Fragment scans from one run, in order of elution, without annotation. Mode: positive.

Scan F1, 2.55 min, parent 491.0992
strong, > 30 %: m/z 257.0624 491.0976
medium, 10–30 %: m/z 129.0160 258.0664
weak, ≤ 10 %: m/z 243.0463 259.0693 289.0496 445.0896

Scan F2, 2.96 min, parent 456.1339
strong, > 30 %: m/z 229.0697 247.0791
medium, 10–30 %: m/z 129.0172 139.0024 157.0119 230.0721
weak, ≤ 10 %: m/z 141.0525 147.0308 201.0755 207.0610 215.0153 248.0820

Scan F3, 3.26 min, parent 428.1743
strong, > 30 %: m/z 157.0482
medium, 10–30 %: m/z 129.0161 139.0020 157.0112 175.0578 185.0418
weak, ≤ 10 %: m/z 97.0250 109.0261 115.0404 127.0397 133.0492 136.0755 158.0773 165.0884 203.0549

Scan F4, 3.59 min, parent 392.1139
strong, > 30 %: m/z 157.0250 171.0405 217.0342 219.0298 224.0435 231.0504 233.0475 268.0685
medium, 10–30 %: m/z 120.0073 134.0207 143.0096 144.0062 148.0201 150.0372 153.0114 162.0359 168.0005 180.0005 182.0148 187.0220 196.0134 196.0306 197.0400 203.0219 205.0369 210.0277 247.0624 254.0537

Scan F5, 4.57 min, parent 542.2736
strong, > 30 %: m/z 124.1115 542.2744
medium, 10–30 %: m/z 93.0681 253.0858 285.1130
weak, ≤ 10 %: m/z 86.0948 125.1121 127.0377 137.0561 145.0976 147.0475 153.0185 254.0809 268.0797 273.0757 274.0832 286.1161 307.0945 330.1661 540.2450

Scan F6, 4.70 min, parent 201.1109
strong, > 30 %: m/z 174.0903
medium, 10–30 %: m/z 145.0885 161.0830 175.0969
weak, ≤ 10 %: m/z 81.0330 127.0382 143.0729 146.0933 159.0668 170.0973 171.0999 173.0844

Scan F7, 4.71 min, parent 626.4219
strong, > 30 %: m/z 623.0295
medium, 10–30 %: m/z 624.0292 626.4237
weak, ≤ 10 %: m/z 216.1336 227.1756 298.2121 513.3437 540.0081 541.0063 608.4119

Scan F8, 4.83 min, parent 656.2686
strong, > 30 %: m/z 137.0587 175.0747
medium, 10–30 %: m/z 163.0752 325.1432
weak, ≤ 10 %: m/z 124.0376 138.0635 176.0782 268.0807 321.0753 343.1535 490.1842

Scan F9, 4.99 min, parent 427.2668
strong, > 30 %: m/z 427.2647
medium, 10–30 %: m/z 118.0860
weak, ≤ 10 %: m/z 116.0705 159.1154 165.0889 218.1550 219.1415 219.1634 425.2186 425.2850

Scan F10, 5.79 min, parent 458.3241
strong, > 30 %: m/z 124.1096 142.1199 458.3264
medium, 10–30 %: m/z 238.1404 239.1490 374.2663 455.2941 456.3013
weak, ≤ 10 %: m/z 85.0267 109.0973 120.0817 125.1150 126.1258 152.1132 159.1164 177.0920 239.1044 277.2055 375.2684 423.2726

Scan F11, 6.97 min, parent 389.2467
strong, > 30 %: m/z 81.0691 95.0837 109.1000 119.0858 121.0996 133.1025 135.1182 145.1025 147.1178 149.1321 150.1343 151.1149 155.1044 159.1140 165.1263 173.1176 279.2283 387.2343
medium, 10–30 %: m/z 131.0832 171.0924 177.1251

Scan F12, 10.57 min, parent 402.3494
strong, > 30 %: m/z 137.0587 138.0664 177.0912 402.3497
medium, 10–30 %: m/z 136.0515 150.0677
weak, ≤ 10 %: m/z 108.0563 121.0647 139.0694 149.0570 149.0999 151.0757 163.0732 178.0939 191.1053

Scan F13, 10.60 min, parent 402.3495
strong, > 30 %: m/z 137.0588 138.0651 177.0906 402.3490
medium, 10–30 %: m/z 136.0517 150.0647 163.0733 178.0933
weak, ≤ 10 %: m/z 107.0483 109.0612 121.0626 149.0577 149.0947 151.0720 162.0639

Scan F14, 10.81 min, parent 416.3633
strong, > 30 %: m/z 151.0753 416.3665
medium, 10–30 %: m/z 150.0656 152.0782 191.1062
weak, ≤ 10 %: m/z 163.0765 176.0833 177.0910 205.1230

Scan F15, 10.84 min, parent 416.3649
strong, > 30 %: m/z 151.0749
medium, 10–30 %: m/z 150.0669 152.0790 191.1067 416.3650
weak, ≤ 10 %: m/z 177.0913

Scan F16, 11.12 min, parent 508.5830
strong, > 30 %: m/z 254.2487 508.5836
medium, 10–30 %: m/z 282.2802
weak, ≤ 10 %: m/z 253.2626 281.2904 283.2825

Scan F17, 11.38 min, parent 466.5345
strong, > 30 %: m/z 466.5351
weak, ≤ 10 %: m/z 465.2287

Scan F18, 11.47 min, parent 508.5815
strong, > 30 %: m/z 508.5818
weak, ≤ 10 %: m/z 506.5632

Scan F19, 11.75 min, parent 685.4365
strong, > 30 %: m/z 685.4374
weak, ≤ 10 %: m/z 608.3904 609.3901 665.4620 683.4361

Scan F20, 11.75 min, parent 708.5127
strong, > 30 %: m/z 495.2654 551.3293 552.3353 607.3911 608.3958 663.4542 664.4574
medium, 10–30 %: m/z 496.2707
weak, ≤ 10 %: m/z 439.2061 553.3400 609.3997 665.4642

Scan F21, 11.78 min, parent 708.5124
strong, > 30 %: m/z 495.2676 551.3293 552.3342 607.3919 608.3949 663.4550 664.4566
medium, 10–30 %: m/z 439.2079 496.2696
weak, ≤ 10 %: m/z 497.2707 553.3364 609.3999 665.4631

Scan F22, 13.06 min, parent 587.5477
strong, > 30 %: m/z 587.5508

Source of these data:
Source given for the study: food metagenome
Acquired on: maXis
Sample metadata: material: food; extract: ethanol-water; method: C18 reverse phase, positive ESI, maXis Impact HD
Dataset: GFOP - Food - Plate1-26;28
